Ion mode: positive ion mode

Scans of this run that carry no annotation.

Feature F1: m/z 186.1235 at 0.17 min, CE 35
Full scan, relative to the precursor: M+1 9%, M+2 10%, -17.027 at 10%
67.979 1
81.070 2
121.966 2
124.112 1
140.118 1
144.983 1
151.076 2
170.118 1
186.124 100

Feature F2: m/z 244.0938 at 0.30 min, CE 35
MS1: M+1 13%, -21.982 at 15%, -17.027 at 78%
99.037 59
167.108 79
210.041 100
218.002 77

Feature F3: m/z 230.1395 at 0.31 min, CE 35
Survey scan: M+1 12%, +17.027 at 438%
59.998 3
71.029 4
124.087 4
128.926 3
148.087 5
165.000 4
230.140 100

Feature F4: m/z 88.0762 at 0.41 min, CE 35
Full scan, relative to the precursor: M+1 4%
70.066 18
88.076 100

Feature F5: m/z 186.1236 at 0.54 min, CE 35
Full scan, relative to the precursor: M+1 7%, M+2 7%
53.891 1
121.080 1
121.966 3
122.096 1
123.117 1
140.118 2
144.983 1
168.102 1
186.124 100

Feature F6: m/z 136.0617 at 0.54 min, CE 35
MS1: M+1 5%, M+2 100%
68.050 2
91.055 2
95.061 71
129.972 2
136.062 100

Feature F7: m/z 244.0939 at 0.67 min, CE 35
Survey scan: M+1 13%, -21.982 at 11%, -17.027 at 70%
105.956 58
172.058 68
210.042 100
212.109 67
216.136 84

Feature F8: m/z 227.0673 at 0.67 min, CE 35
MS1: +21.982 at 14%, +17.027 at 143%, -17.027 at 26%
54.974 20
65.883 22
66.889 22
95.086 32
186.222 64
209.129 57
210.187 100

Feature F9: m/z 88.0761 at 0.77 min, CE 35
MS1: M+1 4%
70.066 18
88.076 100

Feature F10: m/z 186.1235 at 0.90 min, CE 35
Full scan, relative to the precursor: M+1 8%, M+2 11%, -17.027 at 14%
62.930 1
81.071 1
105.024 1
108.845 1
121.966 2
123.117 1
140.118 1
144.982 1
151.075 1
159.087 1
170.118 1
186.124 100

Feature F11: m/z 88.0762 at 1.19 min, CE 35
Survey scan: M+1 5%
70.066 17
88.076 100

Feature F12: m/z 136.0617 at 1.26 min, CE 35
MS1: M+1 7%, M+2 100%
91.055 2
95.061 65
97.006 2
136.062 100

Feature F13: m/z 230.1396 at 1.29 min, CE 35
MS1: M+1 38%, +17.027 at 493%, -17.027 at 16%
67.055 4
90.020 4
124.087 5
148.087 9
172.076 7
215.089 4
230.140 100

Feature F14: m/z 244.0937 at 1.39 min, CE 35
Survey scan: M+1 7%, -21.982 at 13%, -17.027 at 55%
101.092 77
163.149 83
210.041 91
226.181 100

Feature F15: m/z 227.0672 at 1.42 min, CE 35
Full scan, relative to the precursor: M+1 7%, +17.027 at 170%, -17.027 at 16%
61.991 28
67.881 27
106.136 31
185.166 41
186.222 98
209.129 41
210.186 100

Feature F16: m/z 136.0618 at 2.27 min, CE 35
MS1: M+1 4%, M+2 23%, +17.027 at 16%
95.061 6
108.081 1
119.036 1
136.062 100

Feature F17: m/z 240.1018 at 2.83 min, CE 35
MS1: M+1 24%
84.081 1
110.072 1
111.045 1
156.076 1
240.102 100

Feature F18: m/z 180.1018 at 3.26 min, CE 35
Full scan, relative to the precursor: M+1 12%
135.104 2
162.091 1
180.102 100

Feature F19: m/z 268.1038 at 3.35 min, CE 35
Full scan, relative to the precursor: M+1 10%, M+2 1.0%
136.062 100
268.104 2

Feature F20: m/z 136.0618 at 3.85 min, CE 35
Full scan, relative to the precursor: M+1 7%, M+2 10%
95.061 8
119.035 1
136.062 100

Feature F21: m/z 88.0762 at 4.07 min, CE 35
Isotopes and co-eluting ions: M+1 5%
70.066 17
88.076 100

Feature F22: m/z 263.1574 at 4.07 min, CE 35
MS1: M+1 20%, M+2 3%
85.029 6
86.032 1
145.049 1
190.069 100

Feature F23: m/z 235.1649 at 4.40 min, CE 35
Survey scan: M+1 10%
118.087 100

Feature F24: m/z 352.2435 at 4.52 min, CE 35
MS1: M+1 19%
118.086 100
132.102 1
235.166 2

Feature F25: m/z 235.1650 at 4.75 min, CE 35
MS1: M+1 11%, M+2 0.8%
118.087 100

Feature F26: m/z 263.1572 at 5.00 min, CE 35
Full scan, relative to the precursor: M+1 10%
148.021 1
190.069 100
217.126 3
245.120 1
263.157 3

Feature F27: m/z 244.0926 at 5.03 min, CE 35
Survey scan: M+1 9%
112.051 100

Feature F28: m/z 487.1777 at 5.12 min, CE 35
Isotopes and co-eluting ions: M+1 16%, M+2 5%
112.051 100

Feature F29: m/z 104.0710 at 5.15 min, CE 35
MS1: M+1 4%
58.066 100
104.071 45

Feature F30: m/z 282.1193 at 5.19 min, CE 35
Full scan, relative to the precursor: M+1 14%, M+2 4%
150.077 100
